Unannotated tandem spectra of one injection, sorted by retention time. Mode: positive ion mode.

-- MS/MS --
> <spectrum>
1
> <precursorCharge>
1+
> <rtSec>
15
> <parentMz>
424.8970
mass/charge,intensity
90.9767,999
220.9350,679
288.9215,350
220.9147,49
190.8078,33
402.0647,32
257.8554,31
333.2678,30
259.9508,28
50.9826,21

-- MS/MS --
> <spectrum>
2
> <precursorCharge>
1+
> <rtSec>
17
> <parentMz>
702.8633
mass/charge,intensity
226.9516,999
158.9642,529
90.9767,406
362.9269,104
294.9386,33
516.2624,24
487.8681,24
185.0804,24
504.5608,23
192.0453,23
193.8683,22
593.1823,22
536.3423,21
544.3484,21
72.0605,19
79.0177,19
67.0633,18
60.9886,17

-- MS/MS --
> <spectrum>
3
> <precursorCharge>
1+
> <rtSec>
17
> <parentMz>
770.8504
mass/charge,intensity
226.9517,999
158.9642,476
90.9767,391
362.9269,114
294.9409,53
647.8700,52
480.9577,50
607.2711,47
367.4019,46
651.0980,46
396.4501,45
408.2477,44
158.8240,44
62.0657,33
61.9678,31
50.0795,28

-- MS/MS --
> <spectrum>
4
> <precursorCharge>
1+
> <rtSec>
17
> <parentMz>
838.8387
mass/charge,intensity
226.9517,999
158.9643,394
90.9768,263
362.9265,160
781.1826,89
775.4975,80
397.7172,75
161.9689,72
97.1308,68

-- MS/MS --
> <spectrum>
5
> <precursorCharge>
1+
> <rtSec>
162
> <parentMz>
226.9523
mass/charge,intensity
90.9769,999
158.9645,106
226.9551,69
93.9053,43

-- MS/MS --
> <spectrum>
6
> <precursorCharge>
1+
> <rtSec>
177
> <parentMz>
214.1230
mass/charge,intensity
214.1230,999
84.9599,253
176.9381,230
186.0916,213
204.9340,153
158.9277,103
194.9491,90
102.9700,49
186.9225,34
121.8433,22
151.1940,20
54.9500,19

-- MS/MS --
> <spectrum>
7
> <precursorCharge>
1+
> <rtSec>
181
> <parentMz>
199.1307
mass/charge,intensity
199.1306,999
74.0968,232
125.0025,147
91.0543,140
92.0576,130
100.0758,104
69.0297,67

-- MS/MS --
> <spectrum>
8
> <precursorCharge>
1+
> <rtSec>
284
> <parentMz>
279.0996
mass/charge,intensity
80.9481,999
279.0981,273
149.0232,187
90.9767,172
197.0754,74
242.1634,62
70.9213,55

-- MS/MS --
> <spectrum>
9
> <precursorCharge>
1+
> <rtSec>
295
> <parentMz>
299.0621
mass/charge,intensity
299.0621,999
91.0578,71
285.0264,70
283.0324,56
281.0468,55
121.9595,48

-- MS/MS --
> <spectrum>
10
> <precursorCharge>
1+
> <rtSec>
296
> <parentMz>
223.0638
mass/charge,intensity
223.0641,999
127.4836,125
144.6054,122
127.3529,119
180.2639,110
84.9600,104
60.6859,100
51.3804,91
62.8683,91
51.2008,88
50.9602,82

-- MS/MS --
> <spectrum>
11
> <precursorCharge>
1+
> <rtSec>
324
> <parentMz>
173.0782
mass/charge,intensity
173.0791,999
149.9405,120
150.0136,65
90.9033,43
64.0130,27
149.9801,26
122.0195,25

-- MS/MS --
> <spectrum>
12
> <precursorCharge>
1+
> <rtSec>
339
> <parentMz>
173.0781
mass/charge,intensity
173.0793,999
149.9402,108
90.9032,43
146.0710,30
57.9261,25
79.9968,18

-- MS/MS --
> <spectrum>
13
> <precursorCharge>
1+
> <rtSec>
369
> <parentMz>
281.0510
mass/charge,intensity
82.9452,999
281.0508,697
266.9991,526
91.0574,430
73.0473,225
265.0207,184
95.0853,174
119.9978,170
70.9337,161

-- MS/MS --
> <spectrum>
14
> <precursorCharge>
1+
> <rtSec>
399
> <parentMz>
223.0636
mass/charge,intensity
223.0630,999
91.0578,120
131.9912,90
147.0345,77
70.0267,72

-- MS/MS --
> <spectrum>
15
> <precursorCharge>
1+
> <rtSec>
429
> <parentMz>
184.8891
mass/charge,intensity
184.8891,999
120.9644,227
179.1559,176

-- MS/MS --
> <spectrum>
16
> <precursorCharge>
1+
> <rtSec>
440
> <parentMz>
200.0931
mass/charge,intensity
200.0930,999
90.9768,319
159.0666,70
143.0609,38

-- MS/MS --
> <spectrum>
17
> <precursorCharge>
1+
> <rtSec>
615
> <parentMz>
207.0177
mass/charge,intensity
115.9641,999
133.9746,444
184.0016,159
165.9910,83
156.9907,67
116.9719,54
138.9800,19
142.9751,15
207.0175,14
84.9458,12
165.1134,11
102.9563,11
74.9376,10

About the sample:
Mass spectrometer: Q Exactive
Study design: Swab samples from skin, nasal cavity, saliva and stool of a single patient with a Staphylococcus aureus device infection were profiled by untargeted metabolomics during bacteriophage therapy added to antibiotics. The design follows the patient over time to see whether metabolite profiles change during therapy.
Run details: run type: blank
Title: Bacteriophage
Accession: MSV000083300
